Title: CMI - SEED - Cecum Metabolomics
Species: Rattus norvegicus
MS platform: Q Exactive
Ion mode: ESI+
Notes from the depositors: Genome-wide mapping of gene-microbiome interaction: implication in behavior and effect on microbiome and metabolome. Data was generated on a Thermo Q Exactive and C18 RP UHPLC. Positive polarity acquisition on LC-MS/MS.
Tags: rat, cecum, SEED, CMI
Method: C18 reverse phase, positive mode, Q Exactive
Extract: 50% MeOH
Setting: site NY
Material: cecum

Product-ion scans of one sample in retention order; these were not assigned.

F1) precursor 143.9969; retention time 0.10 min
56.965:2 78.997:1 83.930:2 84.938:1 84.960:100 97.008:8 102.013:1 102.948:2 102.970:17 119.951:2 120.024:23 120.981:7 121.966:4 122.019:21

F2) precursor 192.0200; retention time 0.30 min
62.982:100 74.060:2 78.959:1 110.071:2 128.070:2 131.008:5 132.003:4 133.065:4 146.019:6 147.003:14 148.964:10 162.014:2 164.930:4 173.030:2 174.014:90 174.998:61 175.019:2 176.001:1

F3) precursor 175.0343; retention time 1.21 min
69.070:2 70.066:3 146.060:100 147.063:20 154.932:3 175.034:21

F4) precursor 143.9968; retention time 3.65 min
60.958:3 62.930:3 78.997:2 79.018:4 84.960:100 88.023:2 97.008:16 102.013:3 102.970:18 103.054:7 103.955:4 117.070:2 120.024:47 120.981:7 121.966:24 122.019:60 134.013:2

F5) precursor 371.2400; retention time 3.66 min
112.112:2 148.040:2 199.149:3 239.178:3 295.839:3 335.236:5 353.247:17 354.249:3 371.239:100

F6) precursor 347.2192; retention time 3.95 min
56.934:4 59.888:5 62.982:5 74.055:4 84.960:4 213.018:11 222.023:5 231.028:33 249.040:8 274.023:4 301.107:42 319.117:100 325.086:7 329.168:10 342.129:6 347.220:34

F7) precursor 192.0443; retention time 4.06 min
50.039:2 56.965:24 79.936:2 83.976:10 109.995:3 126.164:3 133.065:7 152.997:4 169.028:63 173.095:3 187.039:100

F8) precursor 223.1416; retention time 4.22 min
52.044:6 93.070:12 164.898:8 223.142:100

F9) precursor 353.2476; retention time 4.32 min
81.070:6 95.086:11 107.085:11 119.086:5 121.101:5 143.085:9 157.101:45 159.117:22 183.117:10 197.133:15 199.149:4 211.148:15 225.163:5 239.180:4 252.187:6 317.226:9 335.238:17 353.250:100

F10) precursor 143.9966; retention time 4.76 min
54.016:2 60.958:8 62.929:21 70.063:2 76.908:2 79.018:27 84.960:85 87.904:2 88.023:11 91.028:2 97.008:11 102.970:19 103.956:13 120.023:29 120.965:8 120.981:5 121.966:100 122.019:57

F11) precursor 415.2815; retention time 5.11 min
414.270:25 415.281:100

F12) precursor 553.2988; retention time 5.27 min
148.073:27 180.102:4 184.074:5 202.084:100 203.087:5 253.807:1 327.168:25 328.173:1

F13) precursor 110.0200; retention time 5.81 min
67.055:5 72.937:5 77.999:9 81.070:1 86.006:2 87.004:100 88.005:1 90.948:2 96.009:12

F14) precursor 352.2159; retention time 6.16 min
129.902:5 259.793:6 293.176:26 311.189:100 312.190:6 329.200:94 330.205:6 347.209:7

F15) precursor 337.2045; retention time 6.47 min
79.963:4 252.298:4 319.195:20 337.205:100

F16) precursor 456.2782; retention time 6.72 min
60.996:5 80.948:64 138.018:7 415.253:34 433.264:100 434.264:9 451.271:51

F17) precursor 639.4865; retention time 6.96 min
321.210:53 321.871:1 322.213:6 339.221:100 340.223:10 357.231:60 358.235:3 375.238:5 380.250:2 525.353:1 578.508:1 639.488:3

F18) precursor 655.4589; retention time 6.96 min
213.851:3 222.066:2 223.033:3 228.978:2 335.166:20 337.182:100 338.186:13 355.193:55 356.193:4 444.373:3

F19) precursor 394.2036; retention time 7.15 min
87.035:5 123.044:78 124.047:8 315.355:4 351.163:17 353.176:58 354.182:6 369.174:7 371.187:100 372.191:10 375.289:20 376.294:15 392.113:5

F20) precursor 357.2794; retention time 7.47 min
61.074:3 70.962:3 79.877:3 106.972:3 143.970:3 161.132:5 317.179:100 330.279:3 335.190:20 357.279:12

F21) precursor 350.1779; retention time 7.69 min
72.937:4 264.222:5 307.136:34 308.136:6 309.150:100 310.155:5 327.162:65 328.166:6

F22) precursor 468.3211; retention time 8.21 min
65.887:3 172.049:6 213.087:4 216.909:3 243.258:3 319.260:23 468.320:100

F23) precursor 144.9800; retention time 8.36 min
62.929:22 103.956:12 120.965:4 121.966:100 144.982:5

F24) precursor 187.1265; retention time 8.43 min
70.097:4 88.022:39 122.965:38 145.981:7 187.123:100

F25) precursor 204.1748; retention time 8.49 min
51.977:1 73.877:1 80.948:6 102.886:2 113.964:29 114.966:13 115.964:100 116.972:3 131.974:10 132.976:3 133.975:29 155.992:2 156.991:2 165.114:2 165.991:10 184.001:10

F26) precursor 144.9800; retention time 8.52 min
62.929:19 103.956:15 120.965:3 121.966:100 144.982:3

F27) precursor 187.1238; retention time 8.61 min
81.107:4 88.022:32 122.964:42 145.981:8 187.123:100

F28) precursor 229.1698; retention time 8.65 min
92.976:6 229.170:100

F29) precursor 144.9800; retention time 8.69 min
62.930:18 103.956:10 120.965:3 121.966:100 144.982:4

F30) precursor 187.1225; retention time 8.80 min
82.867:3 83.085:3 88.021:29 104.954:3 122.965:24 145.980:4 167.075:3 187.123:100

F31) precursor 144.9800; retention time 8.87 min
62.929:19 103.955:14 120.965:2 121.966:100 144.982:4

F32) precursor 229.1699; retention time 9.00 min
148.087:4 229.170:100

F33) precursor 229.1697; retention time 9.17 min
143.139:3 229.170:100

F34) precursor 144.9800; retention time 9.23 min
62.929:17 103.956:13 120.965:4 121.966:100 144.982:4

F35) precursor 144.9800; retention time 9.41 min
62.929:17 103.956:13 120.965:3 121.966:100 144.982:4

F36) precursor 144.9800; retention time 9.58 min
62.929:19 103.956:13 120.965:4 121.966:100 122.963:1 144.982:4

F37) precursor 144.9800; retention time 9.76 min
62.929:20 103.955:14 120.965:4 121.966:100 144.982:5

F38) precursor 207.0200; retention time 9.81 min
86.994:2 89.092:2 115.964:100 116.972:3 133.975:27 165.990:8 184.002:11

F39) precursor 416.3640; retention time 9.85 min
136.154:3 150.068:26 151.075:100 152.080:4 177.091:11 191.106:26 192.112:3 205.123:4 351.684:2 416.366:50

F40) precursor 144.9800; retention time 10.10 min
62.929:24 70.949:1 103.955:15 118.960:1 120.965:1 121.966:100 144.982:3

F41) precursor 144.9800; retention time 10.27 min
62.929:20 103.955:14 120.965:2 121.966:100 144.982:2

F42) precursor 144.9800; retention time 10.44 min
58.059:1 61.943:2 62.929:20 64.005:1 103.956:17 121.966:100 131.962:2 144.982:2

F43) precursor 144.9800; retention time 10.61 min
62.929:16 103.956:12 121.966:100 144.982:2

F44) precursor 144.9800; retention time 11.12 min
62.929:23 103.956:11 121.966:100 144.982:4

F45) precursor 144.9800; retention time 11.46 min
62.929:16 103.955:17 121.966:100 144.983:3

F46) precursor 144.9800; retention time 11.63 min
62.929:15 103.955:11 115.841:2 121.966:100 144.982:2

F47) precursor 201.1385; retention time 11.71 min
114.990:3 201.138:100

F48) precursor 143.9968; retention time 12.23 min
56.965:2 60.958:2 62.929:7 78.997:3 79.018:3 84.960:100 97.008:17 102.013:3 102.948:3 102.970:17 103.955:7 104.009:3 119.951:2 120.024:40 120.965:8 120.981:4 121.966:60 122.019:70

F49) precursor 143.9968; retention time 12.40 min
56.965:1 62.930:3 83.930:2 84.930:1 84.938:1 84.960:100 97.008:11 102.013:2 102.948:5 102.970:18 103.956:1 120.024:30 120.965:3 120.981:5 121.966:10 122.019:37 125.964:2 126.955:2
